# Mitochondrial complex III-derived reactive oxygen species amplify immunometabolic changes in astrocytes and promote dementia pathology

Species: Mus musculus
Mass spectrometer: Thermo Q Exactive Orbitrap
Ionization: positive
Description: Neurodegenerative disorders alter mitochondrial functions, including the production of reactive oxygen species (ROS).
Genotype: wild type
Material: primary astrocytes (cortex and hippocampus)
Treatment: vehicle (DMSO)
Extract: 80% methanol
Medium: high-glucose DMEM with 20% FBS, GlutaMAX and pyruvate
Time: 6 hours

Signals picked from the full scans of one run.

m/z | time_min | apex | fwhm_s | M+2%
120.065 | 10.11 | 9.4e7 | 13 | 1
102.055 | 10.11 | 7.4e6 | 12 | -
121.069 | 10.11 | 4.6e6 | 13 | -
161.092 | 10.11 | 7.2e5 | 12 | -
214.067 | 10.11 | 5.8e5 | 13 | -
380.165 | 10.13 | 1.8e7 | 11 | 3
402.147 | 10.13 | 1.1e7 | 11 | 3
131.081 | 10.13 | 1.1e6 | 14 | -
521.193 | 10.13 | 8.8e5 | 11 | 16
98.071 | 10.13 | 8.7e5 | 40 | -
418.121 | 10.13 | 6.2e5 | 11 | 14
156.076 | 10.15 | 2.6e8 | 18 | -
90.055 | 10.15 | 3.1e7 | 13 | -
110.071 | 10.15 | 7.4e6 | 13 | -
157.074 | 10.15 | 2.7e6 | 6 | -
105.042 | 10.15 | 8.5e5 | 18 | -
260.123 | 10.15 | 5.3e5 | 11 | -
320.217 | 10.17 | 1.1e6 | 21 | -
244.079 | 10.17 | 8.8e5 | 14 | -
391.101 | 10.19 | 3.6e6 | 14 | 3
203.052 | 10.19 | 3.4e6 | 13 | -
156.083 | 10.19 | 1.8e6 | 18 | -
390.104 | 10.19 | 9.9e5 | 13 | -
247.057 | 10.19 | 5.8e5 | 12 | -
322.106 | 10.21 | 8.6e5 | 15 | -
511.155 | 10.21 | 6.0e5 | 8 | 17
178.058 | 10.23 | 9.5e6 | 15 | -
234.076 | 10.23 | 3.0e6 | 15 | -
74.060 | 10.23 | 1.7e6 | 9 | -
251.054 | 10.23 | 1.0e6 | 9 | 16
189.123 | 10.23 | 7.9e5 | 13 | -
335.094 | 10.25 | 1.6e6 | 14 | -
130.086 | 10.25 | 8.1e5 | 18 | -
146.092 | 10.25 | 7.1e5 | 13 | -
81.045 | 10.27 | 1.1e6 | 330 | -
169.058 | 10.29 | 1.1e6 | 4 | -
114.091 | 10.29 | 1.1e6 | 243 | -
229.118 | 10.33 | 3.2e6 | 15 | -
169.058 | 10.33 | 2.7e6 | 4 | -
304.100 | 10.33 | 2.2e6 | 6 | -
274.089 | 10.33 | 1.4e6 | 6 | -
104.070 | 10.33 | 1.3e6 | 17 | -
230.186 | 10.33 | 6.3e5 | 7 | -
132.101 | 10.33 | 6.1e5 | 51 | -
110.027 | 10.35 | 2.2e7 | 7 | 5
282.118 | 10.35 | 1.6e7 | 14 | 2
252.107 | 10.35 | 1.3e7 | 13 | -
234.097 | 10.35 | 1.6e6 | 14 | -
148.003 | 10.35 | 1.3e6 | 20 | -
198.097 | 10.35 | 1.3e6 | 5 | -
264.107 | 10.35 | 1.0e6 | 6 | -
131.118 | 10.35 | 8.8e5 | 5 | -
103.086 | 10.35 | 8.6e5 | 11 | -
92.016 | 10.35 | 8.2e5 | 8 | -
169.985 | 10.35 | 7.5e5 | 5 | -
219.097 | 10.35 | 6.9e5 | 5 | -
130.043 | 10.35 | 6.6e5 | 19 | -
235.041 | 10.35 | 5.9e5 | 5 | -
380.111 | 10.37 | 3.3e6 | 14 | 4
180.086 | 10.37 | 1.2e6 | 7 | -
302.070 | 10.37 | 6.8e5 | 4 | -
101.071 | 10.39 | 1.8e6 | 4 | -
446.053 | 10.40 | 2.4e6 | 24 | -
448.049 | 10.40 | 1.7e6 | 22 | -
501.052 | 10.40 | 1.3e6 | 21 | -
497.059 | 10.40 | 1.2e6 | 22 | -
660.062 | 10.40 | 5.9e5 | 21 | -
171.076 | 10.42 | 1.9e7 | 7 | -
709.071 | 10.42 | 4.9e6 | 21 | -
444.055 | 10.42 | 2.1e6 | 24 | -
336.052 | 10.42 | 2.0e6 | 25 | -
712.066 | 10.42 | 1.3e6 | 19 | -
707.074 | 10.42 | 1.2e6 | 24 | -
713.065 | 10.44 | 1.2e7 | 24 | 83
84.044 | 10.44 | 7.6e6 | 5 | -
167.048 | 10.44 | 3.3e6 | 14 | -
340.046 | 10.44 | 3.2e6 | 25 | -
719.056 | 10.44 | 2.4e6 | 21 | 32
342.043 | 10.44 | 1.5e6 | 24 | -
552.059 | 10.44 | 1.1e6 | 16 | -
196.006 | 10.44 | 1.0e6 | 33 | -
393.049 | 10.44 | 9.9e5 | 24 | -
553.058 | 10.44 | 9.5e5 | 19 | -
554.056 | 10.44 | 8.6e5 | 19 | -
551.060 | 10.44 | 6.9e5 | 19 | -
126.022 | 10.46 | 3.9e7 | 13 | 5
137.071 | 10.46 | 1.6e7 | 13 | -
147.066 | 10.46 | 1.3e6 | 9 | -
179.040 | 10.46 | 1.1e6 | 22 | -
147.087 | 10.46 | 8.4e5 | 14 | -
230.044 | 10.46 | 7.2e5 | 20 | -
395.047 | 10.46 | 6.2e5 | 21 | -
387.035 | 10.46 | 5.8e5 | 8 | -
130.044 | 10.48 | 1.9e6 | 8 | -
499.055 | 10.48 | 1.7e6 | 21 | -
143.048 | 10.48 | 1.1e6 | 12 | -
389.055 | 10.48 | 5.6e5 | 21 | -
658.064 | 10.48 | 5.3e5 | 19 | -
711.068 | 10.50 | 9.9e6 | 24 | -
290.134 | 10.50 | 6.5e6 | 16 | 1
717.059 | 10.50 | 5.6e6 | 22 | -
178.071 | 10.50 | 2.0e6 | 28 | -
251.036 | 10.50 | 1.5e6 | 11 | -
177.043 | 10.50 | 1.1e6 | 25 | -
450.047 | 10.50 | 6.4e5 | 24 | -
314.032 | 10.50 | 6.1e5 | 15 | -
503.049 | 10.50 | 5.2e5 | 22 | -
147.076 | 10.52 | 9.2e8 | 13 | 1
130.050 | 10.52 | 3.2e8 | 13 | 1
171.076 | 10.52 | 3.0e7 | 11 | 1
131.053 | 10.52 | 1.7e7 | 13 | 1
84.044 | 10.52 | 1.1e7 | 6 | -
101.071 | 10.52 | 7.3e6 | 12 | -
148.073 | 10.52 | 6.9e6 | 13 | -
90.055 | 10.52 | 5.6e6 | 7 | -
338.049 | 10.52 | 3.9e6 | 25 | -
442.058 | 10.52 | 9.0e5 | 21 | -
285.046 | 10.52 | 8.0e5 | 21 | -
310.112 | 10.54 | 1.6e6 | 14 | -
194.009 | 10.54 | 1.4e6 | 32 | -
225.053 | 10.54 | 6.3e5 | 12 | -
169.058 | 10.56 | 2.2e6 | 8 | -
391.052 | 10.56 | 1.1e6 | 22 | -
274.091 | 10.56 | 6.3e5 | 14 | -
710.069 | 10.56 | 6.0e5 | 19 | -
292.102 | 10.56 | 5.5e5 | 13 | -
283.049 | 10.56 | 5.4e5 | 22 | -
90.055 | 10.58 | 4.9e6 | 9 | -
130.054 | 10.58 | 1.5e6 | 13 | -
104.070 | 10.60 | 2.4e6 | 11 | -
323.180 | 10.60 | 1.4e6 | 22 | -
83.060 | 10.62 | 2.9e6 | 12 | -
147.071 | 10.62 | 2.5e6 | 6 | -
294.117 | 10.62 | 6.9e5 | 11 | -
170.057 | 10.64 | 7.6e5 | 21 | -
76.039 | 10.72 | 3.9e6 | 5 | -
83.060 | 10.76 | 3.4e6 | 7 | -
133.060 | 10.78 | 4.1e6 | 11 | -
123.055 | 10.78 | 2.4e6 | 9 | -
98.071 | 10.78 | 1.2e6 | 6 | -
664.115 | 10.80 | 4.8e6 | 13 | 5
332.561 | 10.80 | 3.2e6 | 13 | -
266.123 | 10.80 | 7.8e5 | 19 | -
76.039 | 10.82 | 1.9e7 | 9 | 1
163.071 | 10.82 | 2.6e6 | 12 | -
106.050 | 10.84 | 4.0e7 | 5 | -
120.065 | 10.84 | 9.1e6 | 18 | -
252.107 | 10.84 | 4.1e6 | 15 | 2
117.066 | 10.84 | 2.6e6 | 9 | 8
88.039 | 10.84 | 1.4e6 | 5 | -
76.039 | 10.86 | 2.2e7 | 6 | 1
118.061 | 10.86 | 6.2e6 | 11 | -
227.113 | 10.86 | 5.9e6 | 13 | -
123.055 | 10.86 | 2.8e6 | 5 | -
180.086 | 10.86 | 1.0e6 | 20 | 16
148.073 | 10.86 | 9.1e5 | 9 | -
413.102 | 10.86 | 8.9e5 | 9 | -
273.107 | 10.86 | 6.4e5 | 13 | -
309.128 | 10.88 | 1.5e8 | 11 | 2
216.063 | 10.88 | 2.0e7 | 12 | 1
291.118 | 10.88 | 3.1e6 | 12 | -
198.052 | 10.88 | 8.7e5 | 12 | -
189.087 | 10.88 | 8.3e5 | 12 | -
238.044 | 10.90 | 4.7e6 | 11 | -
83.060 | 10.90 | 3.9e6 | 13 | -
431.118 | 10.90 | 8.3e5 | 8 | -
343.074 | 10.90 | 6.7e5 | 9 | 17
123.055 | 10.91 | 2.1e6 | 12 | -
152.047 | 10.91 | 1.0e6 | 299 | -
284.079 | 10.91 | 9.2e5 | 13 | -
150.076 | 10.91 | 7.5e5 | 12 | -
260.026 | 10.91 | 7.4e5 | 11 | -
194.084 | 10.91 | 6.3e5 | 20 | -
150.013 | 10.91 | 5.9e5 | 11 | -
106.050 | 10.93 | 8.5e7 | 6 | 1
331.110 | 10.93 | 1.2e7 | 9 | 2
118.086 | 10.93 | 9.1e6 | 44 | -
272.079 | 10.93 | 6.8e6 | 12 | 13
318.129 | 10.93 | 6.7e6 | 19 | 3
88.039 | 10.93 | 3.1e6 | 8 | -
107.053 | 10.93 | 2.8e6 | 9 | -
104.070 | 10.93 | 2.0e6 | 24 | -
162.076 | 10.93 | 2.0e6 | 13 | 2
258.109 | 10.93 | 1.9e6 | 20 | -
347.084 | 10.93 | 1.5e6 | 11 | -
110.071 | 10.93 | 1.4e6 | 15 | -
218.113 | 10.93 | 6.9e5 | 17 | -
171.112 | 10.93 | 5.4e5 | 100 | -
156.076 | 10.95 | 5.4e7 | 15 | -
212.095 | 10.95 | 9.6e6 | 18 | 5
157.080 | 10.95 | 3.5e6 | 14 | -
294.061 | 10.95 | 2.2e6 | 8 | 4
378.115 | 10.95 | 1.8e6 | 12 | -
365.104 | 10.95 | 1.7e6 | 9 | -
169.058 | 10.95 | 1.6e6 | 12 | -
338.103 | 10.95 | 7.6e5 | 8 | -
157.074 | 10.95 | 6.2e5 | 15 | -
399.143 | 10.97 | 1.3e7 | 12 | 4
238.092 | 10.97 | 3.2e6 | 13 | 8
98.071 | 10.97 | 1.2e6 | 27 | -
